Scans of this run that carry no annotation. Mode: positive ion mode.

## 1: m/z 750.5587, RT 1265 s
183.994 11
184.992 2
359.236 2
361.192 4
364.213 11
387.320 5
390.206 14
392.327 6
603.495 3
604.485 3
607.401 10
609.497 2
625.491 66
626.481 55
663.373 100
706.476 2
707.534 2
732.516 5

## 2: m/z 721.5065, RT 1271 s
125.000 3
184.073 100
185.077 25
186.078 14
319.195 6
502.326 1
506.358 4

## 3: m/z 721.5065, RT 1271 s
184.017 100
184.983 30
186.064 12
311.133 2
419.925 3
479.364 4
480.345 5
481.491 2
502.168 5
503.237 4
506.318 32
507.351 3
579.328 4
580.576 4
596.498 5
597.536 9
655.422 6
656.451 2
661.577 2
663.648 3
703.643 5
704.613 3

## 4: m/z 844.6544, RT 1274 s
97.101 3
104.106 2
124.999 3
146.982 14
170.847 2
184.074 100
274.270 2
465.004 2
502.324 4
506.360 13
507.366 5
528.052 2
528.345 12
529.354 2
552.347 6
629.543 2
639.575 6
661.550 12
663.314 2
720.898 3
725.494 2
785.541 18

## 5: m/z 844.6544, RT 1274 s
184.011 8
385.286 5
502.294 3
506.297 12
507.404 3
526.194 6
528.260 8
529.276 3
530.173 4
552.278 3
661.567 3
678.809 3
691.386 3
701.754 16
702.545 11
703.511 5
725.534 3
785.411 100
786.576 24
812.432 15
814.610 3
826.611 5

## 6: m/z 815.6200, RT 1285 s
125.000 4
184.074 100
185.077 31
186.078 22
187.082 2
367.195 2
368.199 2

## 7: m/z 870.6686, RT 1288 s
488.331 1
490.362 3
586.175 1
729.394 1
810.636 1
811.593 11
812.617 100
860.973 1

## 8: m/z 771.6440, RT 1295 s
184.000 100
184.921 4
504.361 1
629.567 14
630.505 68
710.433 2
711.470 10
712.462 3
753.521 10

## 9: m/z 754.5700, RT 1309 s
184.102 2
294.324 1
295.267 2
361.253 18
362.266 27
363.251 15
392.274 71
393.252 100
394.252 51
613.600 7
695.465 2
735.525 10
736.526 29

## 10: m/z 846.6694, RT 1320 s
184.038 16
387.293 2
528.412 1
560.387 1
681.027 2
703.915 4
705.511 1
786.584 6
787.498 20
788.569 100
814.429 5
816.848 5
828.703 1

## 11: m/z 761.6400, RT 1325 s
183.993 100
184.972 30
185.981 8
742.625 3
743.549 15

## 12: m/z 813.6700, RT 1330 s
184.034 100
184.999 18
186.041 3
629.561 2
752.599 2
753.517 14
754.574 3
794.630 16
795.632 9

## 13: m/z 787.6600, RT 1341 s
183.998 100
185.008 21
186.019 6
768.664 4
769.646 15

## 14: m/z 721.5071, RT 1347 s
95.085 1
125.000 2
184.074 100
185.077 10
262.253 2
319.195 11
320.200 3
321.210 6
322.212 2
323.186 2
337.274 4
339.290 6
375.223 2
403.298 20
403.801 6
412.304 40
412.806 14
416.308 4
416.811 2
425.312 17
425.813 6
528.312 3

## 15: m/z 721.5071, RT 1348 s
183.982 65
185.074 6
319.254 12
337.191 17
339.260 23
412.361 100
425.324 60
426.426 10
427.493 7
580.520 9
597.602 19
602.466 8
633.468 12
657.433 30
658.433 39
661.501 28
662.405 8
663.585 27
692.227 38
702.615 12
703.583 47
704.568 15

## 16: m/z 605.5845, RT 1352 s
265.205 1
299.160 88
300.134 4
345.304 4
346.238 83
569.468 7
570.471 100
586.534 4
587.848 12
588.468 90

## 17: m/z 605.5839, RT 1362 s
151.157 3
192.940 2
264.308 8
265.223 7
282.310 2
299.233 77
300.266 5
321.340 1
346.341 84
420.100 2
517.335 2
545.565 3
546.608 2
569.538 9
570.520 92
571.351 1
573.567 2
575.748 3
586.677 8
587.625 26
588.533 100
596.455 1

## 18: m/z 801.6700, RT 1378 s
183.977 100
184.962 18
185.930 3
782.571 14
783.590 10

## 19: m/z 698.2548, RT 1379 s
147.066 24
149.045 36
167.055 3
207.033 34
209.012 4
221.085 100
225.043 47
239.095 20
266.999 1
281.051 47
285.010 1
295.103 26
299.062 19
313.114 2
341.018 3
355.070 8
369.122 10
415.035 1

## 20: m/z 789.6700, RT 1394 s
183.993 100
185.003 23
185.991 5
770.567 10
771.559 14

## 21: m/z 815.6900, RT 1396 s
184.000 100
185.045 29
186.038 8
797.602 31

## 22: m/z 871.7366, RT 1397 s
573.638 4
688.329 12
688.950 6
750.560 7
752.525 13
753.602 5
781.833 4
783.792 6
787.685 5
794.689 5
811.855 24
812.589 31
813.562 91
825.747 9
827.740 9
835.796 5
839.770 8
841.731 8
853.722 32
854.579 7
863.081 5
871.743 100

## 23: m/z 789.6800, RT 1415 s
184.024 100
185.012 13
186.017 2
770.662 10
771.667 11

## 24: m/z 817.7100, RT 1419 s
183.970 100
184.944 26
185.948 8
693.578 2
757.529 2
758.514 1
787.806 2
798.802 3
799.635 17
800.681 3

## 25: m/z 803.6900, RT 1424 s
184.005 100
184.982 20
186.125 3
678.584 2
679.517 1
784.626 22
785.659 13
803.697 6

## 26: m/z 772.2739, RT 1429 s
104.107 2
125.000 2
147.066 22
149.045 33
167.056 2
184.074 67
185.078 2
207.033 33
209.012 3
221.085 100
225.043 42
239.095 20
266.999 2
281.051 43
285.009 2
295.103 20
299.062 20
341.017 2
355.070 10
369.122 7
612.606 4
630.612 2

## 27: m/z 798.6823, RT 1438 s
98.994 2
125.000 2
146.982 7
161.964 2
184.074 100
185.077 5
243.226 2
248.273 2
264.268 10
404.311 2
412.439 2
423.951 2
533.928 2
593.585 5
615.566 2
618.621 2
640.576 2
658.009 2
705.843 2
739.558 8
776.852 2
780.744 2

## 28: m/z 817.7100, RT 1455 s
184.044 100
185.014 24
186.016 8
693.586 2
798.777 3
799.669 26

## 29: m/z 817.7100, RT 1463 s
184.032 100
185.056 23
186.047 9
798.782 2
799.692 26
817.701 2

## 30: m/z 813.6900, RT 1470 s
184.004 100
185.079 1
633.657 2
672.715 2
753.588 3
784.354 1
791.952 1
792.731 1
794.731 4
795.633 28
796.515 4

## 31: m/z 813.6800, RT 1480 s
183.980 100
184.881 3
474.367 2
475.402 2
650.692 2
671.748 1
672.591 2
753.502 7
754.584 3
755.640 1
784.660 1
794.665 3
795.660 29
796.661 6

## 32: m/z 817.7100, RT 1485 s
183.960 100
184.928 14
185.952 4
757.549 2
798.531 2
799.590 19
800.695 2

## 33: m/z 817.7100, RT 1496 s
183.945 100
184.943 18
185.937 5
693.598 1
729.541 1
739.522 1
756.826 1
757.495 4
798.704 3
799.629 26
800.619 5

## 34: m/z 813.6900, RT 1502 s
183.985 100
337.222 6
338.270 4
475.346 4
476.308 28
477.303 28
517.369 5
518.373 4
519.347 4
520.447 3
595.393 3
596.429 3
597.487 2
598.420 4
753.505 7
754.563 3
777.668 3
778.574 2
794.739 7
795.623 46
796.541 26
813.694 26

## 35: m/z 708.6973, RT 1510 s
409.376 4
411.308 8
435.304 8
549.493 7
580.483 6
581.411 6
588.032 4
603.401 6
632.568 100
634.493 6
646.498 4
647.500 5
648.525 16
649.711 8
650.552 91
663.464 9
672.529 7
673.538 5
678.695 3
689.924 8
690.638 54
691.511 51

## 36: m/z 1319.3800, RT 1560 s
477.319 11
923.859 17
966.933 12
1006.696 15
1020.831 18
1116.885 10
1119.047 13
1133.018 15
1191.214 11
1231.223 22
1234.036 16
1234.688 21
1258.338 15
1259.167 18
1260.035 13
1270.955 12
1275.240 14
1276.249 14
1288.483 11
1301.159 100
1302.151 65
1303.111 12

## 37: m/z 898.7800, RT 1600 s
597.484 3
598.462 7
599.472 18
600.450 39
601.441 31
602.458 6
603.468 5
862.653 2
863.653 5
880.700 33
881.642 100
898.771 1

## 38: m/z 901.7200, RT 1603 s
572.523 1
595.441 1
597.465 3
599.481 9
600.533 2
601.501 4
602.479 3
603.499 2
619.472 26
621.446 100
622.441 8
623.433 26
624.424 2
644.442 2
647.467 2
882.872 1
883.756 6
884.713 4

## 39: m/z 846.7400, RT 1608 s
523.585 3
546.518 7
547.479 13
548.475 12
549.493 34
550.497 45
551.481 40
571.560 4
572.468 18
573.483 29
574.491 13
575.489 22
576.513 8
577.554 9
600.485 7
601.526 15
602.511 4
603.530 6
605.538 4
811.705 18
828.863 12
829.718 100

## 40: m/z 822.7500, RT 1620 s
264.194 1
521.410 28
522.406 82
523.415 90
524.431 41
525.428 39
547.448 21
548.426 73
549.417 100
550.440 75
551.427 84
575.442 11
576.437 49
577.461 71
578.477 14
579.451 17
603.478 3
604.470 9
605.469 16
787.632 3
805.604 44

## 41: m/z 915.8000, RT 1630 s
575.557 19
585.717 22
586.628 13
591.657 13
605.547 19
611.503 40
612.564 21
619.573 13
633.526 57
635.542 15
645.423 19
647.628 38
648.535 12
659.536 41
855.645 56
857.130 16
872.632 16
880.289 16
883.848 15
896.815 46
897.809 100
898.808 96

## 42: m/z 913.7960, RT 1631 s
564.575 6
578.456 4
590.470 27
591.514 23
592.417 8
600.464 7
612.529 8
614.566 6
615.618 6
616.717 9
625.696 5
627.455 16
638.499 6
653.501 6
713.528 6
797.753 4
828.747 4
877.744 10
894.982 10
895.746 66
896.711 43
913.806 100

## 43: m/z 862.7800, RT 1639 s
561.481 14
562.458 43
563.458 65
564.457 70
565.463 73
574.517 6
575.465 16
576.477 33
577.477 34
578.479 4
579.550 5
587.406 12
588.473 40
589.467 45
590.467 11
591.472 11
601.546 12
602.485 44
603.478 57
827.682 16
844.951 11
845.709 100

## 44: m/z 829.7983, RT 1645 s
95.085 7
97.101 2
109.101 5
111.117 1
121.101 2
123.117 3
135.117 2
137.133 2
149.133 1
207.211 1
225.222 11
254.286 2
272.297 8
299.258 3
523.473 44
524.475 1
569.549 1
570.548 100

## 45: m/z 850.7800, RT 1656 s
263.132 1
313.198 1
314.265 1
548.459 2
549.416 11
550.439 32
551.438 50
552.428 57
553.424 58
575.431 24
576.436 82
577.436 100
578.433 19
579.416 24
603.437 1
604.479 5
605.449 7
815.728 3
832.686 1
833.735 16

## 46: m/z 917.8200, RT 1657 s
537.561 11
577.595 19
601.496 21
613.483 27
617.737 9
625.527 10
635.605 52
637.515 18
647.559 27
661.451 10
662.438 10
772.885 10
815.680 9
843.561 18
857.807 31
872.154 10
882.834 11
885.613 18
899.004 43
899.882 100
900.868 32
902.278 10

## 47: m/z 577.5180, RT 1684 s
121.040 4
123.063 8
125.074 3
135.033 14
137.073 7
139.055 3
149.073 10
151.101 9
163.063 6
165.104 6
221.172 4
237.240 3
239.189 44
247.211 22
265.242 100
266.231 3
297.341 3
313.287 30
321.394 19
503.455 11
521.536 3
577.523 81

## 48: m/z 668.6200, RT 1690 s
151.079 2
233.129 1
243.123 1
245.188 2
253.184 2
264.953 2
274.137 1
283.218 1
301.313 1
311.258 2
369.294 43
370.259 100
371.262 88
524.167 1
636.330 2
650.495 7
651.466 16

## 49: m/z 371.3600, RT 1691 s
135.071 33
147.108 31
148.096 25
161.122 44
162.138 29
175.137 28
189.174 27
190.145 27
203.211 25
204.196 32
215.180 27
216.192 50
230.211 40
234.241 33
243.238 46
244.242 100
258.246 62
259.266 37
260.248 73
274.286 59
288.310 60
314.290 25

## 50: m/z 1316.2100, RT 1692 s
827.840 5
989.984 8
996.293 19
1065.435 7
1075.996 14
1177.161 7
1215.025 9
1225.491 13
1231.208 8
1238.863 5
1242.108 15
1251.233 10
1255.974 21
1268.036 6
1272.288 7
1274.967 5
1281.010 12
1297.656 100
1298.463 21
1299.194 16
1300.061 8
1307.060 6

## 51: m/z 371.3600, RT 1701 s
135.026 46
136.070 46
147.067 40
148.086 41
161.093 42
162.106 67
163.115 40
190.128 43
204.193 50
216.179 46
230.230 41
234.260 58
243.264 44
244.231 100
245.250 58
258.325 63
259.224 60
260.227 79
261.266 47
274.269 58
288.285 54
289.297 45

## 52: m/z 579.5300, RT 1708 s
123.089 18
125.076 5
135.026 5
137.077 21
151.098 15
165.079 12
179.065 6
221.154 9
239.125 100
240.164 15
247.193 8
248.165 10
249.170 12
265.165 36
266.215 36
267.182 65
313.254 9
314.219 8
321.271 7
322.228 6
504.419 7
561.421 7

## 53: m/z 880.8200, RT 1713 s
551.431 7
552.442 2
553.420 1
577.490 23
578.496 77
579.482 100
580.466 77
581.442 80
597.506 3
598.448 3
599.458 6
600.465 1
605.517 22
606.504 70
607.471 89
608.520 1
609.568 2
623.487 4
624.441 2
625.390 3
863.088 3
863.709 13

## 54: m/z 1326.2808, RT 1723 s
418.449 33
916.865 23
1066.046 32
1098.170 22
1129.306 22
1179.976 21
1188.011 19
1203.532 21
1246.487 24
1252.406 26
1263.800 20
1265.650 43
1266.516 31
1268.641 74
1272.395 21
1277.156 48
1279.231 39
1283.814 34
1290.308 26
1307.470 47
1308.129 100
1309.141 42

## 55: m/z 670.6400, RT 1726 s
302.174 12
303.191 64
369.283 36
370.352 100
371.298 51
397.255 9
414.144 18
497.324 14
548.627 10
555.303 13
570.513 8
593.258 9
594.456 12
610.481 8
612.405 25
636.480 9
638.288 9
651.724 12
652.501 75
653.518 70
654.472 10
658.887 10

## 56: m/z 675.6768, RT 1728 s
161.065 1
305.227 66
306.217 100
307.226 39
369.405 11
371.422 2
385.200 2
450.545 2
464.532 4
515.440 2
545.473 2
563.213 2
601.714 2
615.510 7
617.637 6
619.169 7
631.789 2
633.527 3
639.607 5
643.487 3
657.632 27
658.555 7

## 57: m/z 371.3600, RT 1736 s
136.051 43
147.005 50
148.053 34
161.089 53
162.086 59
163.157 38
176.143 36
190.192 46
204.143 49
216.181 41
230.195 44
233.217 39
234.208 53
243.221 36
244.215 100
245.223 48
258.302 58
259.273 67
260.257 63
274.269 43
288.297 58
289.308 36

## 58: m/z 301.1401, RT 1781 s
88.048 11
93.102 13
109.013 13
114.045 16
155.182 11
163.208 11
188.873 11
201.115 11
211.235 15
213.102 11
215.055 28
240.198 75
241.212 28
243.095 14
244.912 75
255.178 58
265.275 13
269.068 24
273.120 12
282.227 23
283.250 100
284.127 71

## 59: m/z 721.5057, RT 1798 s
341.134 4
373.332 5
387.397 4
590.666 5
591.358 7
602.248 5
618.528 4
633.470 12
645.313 10
660.396 6
661.466 23
662.525 6
663.512 18
665.107 6
675.611 4
685.129 6
687.409 4
689.461 6
702.626 22
703.636 51
704.657 17
721.515 100

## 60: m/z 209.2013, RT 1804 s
85.058 3
100.049 9
110.136 4
121.014 6
123.010 3
135.016 2
137.056 2
138.087 2
139.077 26
148.936 54
152.107 7
153.200 9
163.056 4
165.050 4
166.100 7
167.102 22
167.991 6
177.174 2
180.981 6
182.134 51
191.101 100
192.033 4

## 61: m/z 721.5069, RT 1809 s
353.299 14
387.253 16
517.213 12
531.231 17
591.320 12
595.376 13
617.088 12
633.421 27
634.604 18
645.528 23
647.404 14
660.003 20
661.371 56
662.694 17
663.578 68
685.692 29
687.486 12
689.624 23
691.806 13
702.709 66
703.667 100
704.652 23

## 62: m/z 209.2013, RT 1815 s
85.043 3
100.076 18
111.116 8
117.146 5
121.114 4
126.072 3
135.042 4
139.038 27
147.033 3
148.953 45
151.091 5
152.159 7
153.105 13
165.140 3
166.121 10
167.044 40
173.123 3
177.038 6
181.179 5
182.128 41
190.989 100
192.053 4

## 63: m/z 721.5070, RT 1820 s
335.284 7
409.197 7
447.443 9
531.344 7
573.323 10
591.254 19
597.408 14
607.372 10
636.150 8
645.518 17
660.610 8
661.445 34
662.579 9
663.604 48
675.690 21
677.573 10
684.615 8
685.631 16
689.384 10
702.626 53
703.586 100
704.585 39

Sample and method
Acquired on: LTQ Velos ETD
Method: LC-MS/MS lipidomics positive mode
Run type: pooled QC
Title: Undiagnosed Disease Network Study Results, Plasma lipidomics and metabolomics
